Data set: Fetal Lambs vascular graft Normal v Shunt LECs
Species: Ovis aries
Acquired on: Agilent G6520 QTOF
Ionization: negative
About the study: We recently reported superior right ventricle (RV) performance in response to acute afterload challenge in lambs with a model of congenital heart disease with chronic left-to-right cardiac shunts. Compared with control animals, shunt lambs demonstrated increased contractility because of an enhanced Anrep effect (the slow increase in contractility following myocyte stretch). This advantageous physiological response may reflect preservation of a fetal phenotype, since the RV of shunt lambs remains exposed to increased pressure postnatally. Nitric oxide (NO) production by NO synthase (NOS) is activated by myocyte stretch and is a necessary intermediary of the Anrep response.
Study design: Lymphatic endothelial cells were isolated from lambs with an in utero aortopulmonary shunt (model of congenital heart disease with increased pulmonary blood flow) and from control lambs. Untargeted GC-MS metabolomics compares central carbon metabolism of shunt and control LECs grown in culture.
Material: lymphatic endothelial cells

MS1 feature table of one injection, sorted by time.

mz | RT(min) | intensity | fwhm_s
311.172 | 20.58 | 7.7e2 | 6
186.975 | 20.60 | 1.0e3 | 31
424.839 | 20.62 | 8.8e2 | 20
429.244 | 20.62 | 7.7e2 | 28
414.853 | 20.65 | 1.5e3 | 18
256.897 | 20.70 | 1.2e3 | 39
536.806 | 20.70 | 9.7e2 | 24
176.928 | 20.72 | 1.4e3 | 38
286.910 | 20.72 | 9.5e2 | 20
311.162 | 20.72 | 7.9e2 | 5
293.890 | 20.73 | 1.1e3 | 73
132.934 | 20.73 | 8.6e2 | 12
198.961 | 20.73 | 7.6e2 | 10
370.870 | 20.75 | 1.2e3 | 7
280.940 | 20.75 | 8.0e2 | 18
170.833 | 20.77 | 1.6e3 | 238
191.004 | 20.77 | 8.4e2 | 10
196.879 | 20.78 | 1.4e3 | 24
496.878 | 20.80 | 1.0e3 | 33
338.898 | 20.80 | 9.4e2 | 14
198.959 | 20.80 | 8.2e2 | 13
138.870 | 20.80 | 7.8e2 | 34
440.859 | 20.82 | 1.4e3 | 36
116.072 | 20.82 | 9.4e2 | 73
209.009 | 20.82 | 7.7e2 | 9
218.927 | 20.83 | 8.2e2 | 9
780.027 | 20.85 | 1.3e3 | 31
233.924 | 20.85 | 8.9e2 | 25
440.854 | 20.87 | 1.5e3 | 12
406.862 | 20.87 | 9.9e2 | 24
416.811 | 20.87 | 8.6e2 | 9
248.971 | 20.88 | 1.5e3 | 4
325.183 | 20.88 | 1.1e3 | 61
161.004 | 20.90 | 9.0e2 | 54
218.924 | 20.90 | 8.9e2 | 35
311.168 | 20.93 | 9.1e2 | 41
443.251 | 20.93 | 8.7e2 | 10
176.930 | 20.93 | 8.4e2 | 8
500.861 | 20.93 | 8.0e2 | 28
222.029 | 20.93 | 7.8e2 | 11
396.215 | 20.95 | 9.1e2 | 34
276.946 | 20.97 | 1.4e3 | 64
250.019 | 20.97 | 9.1e2 | 36
312.896 | 20.97 | 7.9e2 | 25
978.980 | 20.97 | 7.6e2 | 12
518.847 | 20.98 | 1.0e3 | 24
186.973 | 20.98 | 9.9e2 | 7
456.835 | 21.02 | 1.4e3 | 9
171.138 | 21.02 | 1.2e3 | 22
186.977 | 21.02 | 9.8e2 | 9
1062.014 | 21.03 | 7.6e2 | 80
199.169 | 21.07 | 1.1e3 | 66
294.888 | 21.07 | 1.0e3 | 45
265.033 | 21.08 | 1.3e3 | 28
233.047 | 21.08 | 9.8e2 | 6
350.848 | 21.08 | 8.0e2 | 9
264.033 | 21.10 | 9.5e2 | 6
406.864 | 21.12 | 8.1e2 | 22
233.923 | 21.13 | 9.6e2 | 19
354.848 | 21.13 | 8.1e2 | 28
227.201 | 21.13 | 7.9e2 | 43
176.931 | 21.15 | 9.7e2 | 8
436.855 | 21.17 | 1.5e3 | 19
430.836 | 21.17 | 8.7e2 | 14
250.022 | 21.18 | 8.4e2 | 8
291.200 | 21.18 | 8.1e2 | 24
978.976 | 21.18 | 7.8e2 | 59
440.856 | 21.20 | 1.4e3 | 9
234.919 | 21.20 | 1.3e3 | 14
257.922 | 21.22 | 8.2e2 | 19
234.917 | 21.25 | 1.3e3 | 6
192.886 | 21.25 | 1.2e3 | 15
209.005 | 21.25 | 1.1e3 | 60
276.944 | 21.27 | 1.3e3 | 10
256.236 | 21.27 | 1.1e3 | 59
186.973 | 21.27 | 1.0e3 | 29
282.251 | 21.28 | 1.3e3 | 50
233.046 | 21.30 | 9.2e2 | 9
305.221 | 21.30 | 8.2e2 | 18
223.021 | 21.32 | 1.3e3 | 26
176.927 | 21.32 | 1.0e3 | 10
416.806 | 21.32 | 9.0e2 | 51
354.853 | 21.33 | 7.9e2 | 30
193.026 | 21.35 | 1.4e3 | 20
807.989 | 21.35 | 1.2e3 | 23
264.035 | 21.37 | 8.6e2 | 28
552.812 | 21.37 | 7.8e2 | 23
370.868 | 21.38 | 1.2e3 | 18
218.924 | 21.38 | 9.1e2 | 26
407.280 | 21.38 | 8.8e2 | 18
220.927 | 21.38 | 8.3e2 | 30
286.916 | 21.40 | 1.1e3 | 5
410.848 | 21.42 | 1.2e3 | 7
233.926 | 21.42 | 9.1e2 | 10
291.197 | 21.42 | 8.8e2 | 8
259.922 | 21.42 | 7.9e2 | 7
172.830 | 21.43 | 1.2e3 | 165
156.944 | 21.45 | 1.3e3 | 8
223.024 | 21.45 | 1.0e3 | 11
496.882 | 21.45 | 8.9e2 | 19
214.915 | 21.45 | 8.4e2 | 24
312.898 | 21.45 | 7.7e2 | 11
408.860 | 21.47 | 1.3e3 | 97
535.807 | 21.48 | 1.1e3 | 39
233.042 | 21.48 | 9.0e2 | 15
256.898 | 21.50 | 1.5e3 | 82
294.889 | 21.50 | 1.3e3 | 33
220.923 | 21.50 | 7.9e2 | 6
430.840 | 21.50 | 7.7e2 | 12
438.854 | 21.53 | 1.6e3 | 156
406.862 | 21.53 | 8.8e2 | 10
422.852 | 21.53 | 8.5e2 | 10
233.038 | 21.55 | 8.6e2 | 6
982.305 | 21.55 | 8.2e2 | 8
301.217 | 21.55 | 8.0e2 | 25
440.860 | 21.57 | 1.6e3 | 47
403.068 | 21.58 | 7.7e2 | 17
338.894 | 21.60 | 1.5e3 | 53
370.871 | 21.60 | 1.2e3 | 7
536.803 | 21.60 | 1.1e3 | 28
252.908 | 21.63 | 1.4e3 | 37
248.970 | 21.63 | 1.2e3 | 7
198.949 | 21.63 | 8.5e2 | 10
473.845 | 21.65 | 1.5e3 | 69
518.849 | 21.65 | 1.0e3 | 23
458.829 | 21.65 | 8.7e2 | 30
439.867 | 21.65 | 7.7e2 | 24
257.922 | 21.67 | 8.6e2 | 19
176.045 | 21.68 | 1.1e3 | 39
311.164 | 21.68 | 9.5e2 | 10
198.955 | 21.68 | 8.9e2 | 8
138.940 | 21.68 | 8.6e2 | 72
191.006 | 21.68 | 8.6e2 | 23
413.856 | 21.68 | 8.1e2 | 6
276.944 | 21.70 | 1.4e3 | 24
286.911 | 21.70 | 8.5e2 | 27
807.986 | 21.72 | 1.3e3 | 10
434.873 | 21.72 | 9.1e2 | 9
410.854 | 21.75 | 1.4e3 | 16
251.014 | 21.75 | 1.2e3 | 9
424.837 | 21.75 | 9.3e2 | 81
422.849 | 21.77 | 7.7e2 | 10
186.976 | 21.78 | 1.3e3 | 18
250.019 | 21.78 | 8.6e2 | 46
580.257 | 21.78 | 8.6e2 | 58
407.279 | 21.78 | 7.7e2 | 35
259.921 | 21.82 | 7.9e2 | 12
198.959 | 21.83 | 9.0e2 | 7
257.921 | 21.83 | 8.7e2 | 13
372.864 | 21.83 | 7.8e2 | 15
252.909 | 21.85 | 1.3e3 | 28
312.893 | 21.85 | 1.2e3 | 22
445.243 | 21.85 | 8.1e2 | 7
280.940 | 21.87 | 9.0e2 | 12
168.834 | 21.87 | 7.7e2 | 33
358.880 | 21.90 | 1.2e3 | 17
134.973 | 21.90 | 8.6e2 | 38
430.831 | 21.90 | 7.8e2 | 16
274.880 | 21.92 | 1.1e3 | 50
318.896 | 21.92 | 7.7e2 | 16
422.840 | 21.93 | 7.6e2 | 11
216.923 | 21.95 | 1.4e3 | 122
186.974 | 21.95 | 1.1e3 | 14
233.041 | 21.95 | 9.5e2 | 14
406.863 | 21.95 | 8.6e2 | 70
429.240 | 21.95 | 8.2e2 | 6
434.879 | 21.97 | 9.3e2 | 9
197.042 | 21.98 | 1.2e3 | 19
256.239 | 21.98 | 8.8e2 | 10
223.023 | 22.00 | 1.2e3 | 22
248.969 | 22.00 | 1.1e3 | 7
350.845 | 22.00 | 7.7e2 | 22
276.945 | 22.02 | 1.6e3 | 94
370.868 | 22.02 | 1.5e3 | 30
457.832 | 22.02 | 9.7e2 | 66
498.874 | 22.02 | 8.9e2 | 175
338.894 | 22.03 | 1.5e3 | 19
278.943 | 22.03 | 1.3e3 | 114
233.042 | 22.05 | 1.1e3 | 10
458.831 | 22.05 | 9.0e2 | 14
201.024 | 22.07 | 1.2e3 | 103
325.183 | 22.07 | 1.0e3 | 33
198.955 | 22.08 | 1.2e3 | 14
220.924 | 22.08 | 9.8e2 | 15
208.934 | 22.08 | 7.8e2 | 84
274.880 | 22.10 | 1.2e3 | 17
222.024 | 22.10 | 9.9e2 | 5
500.853 | 22.10 | 9.2e2 | 33
396.218 | 22.12 | 1.0e3 | 55
218.926 | 22.12 | 9.4e2 | 16
318.892 | 22.12 | 8.2e2 | 8
252.912 | 22.13 | 1.4e3 | 9
430.838 | 22.13 | 1.2e3 | 15
580.258 | 22.13 | 9.5e2 | 25
171.137 | 22.15 | 1.3e3 | 52
294.886 | 22.15 | 9.5e2 | 13
594.774 | 22.15 | 9.0e2 | 45
305.216 | 22.15 | 9.0e2 | 11
319.228 | 22.15 | 8.0e2 | 55
222.029 | 22.15 | 7.8e2 | 8
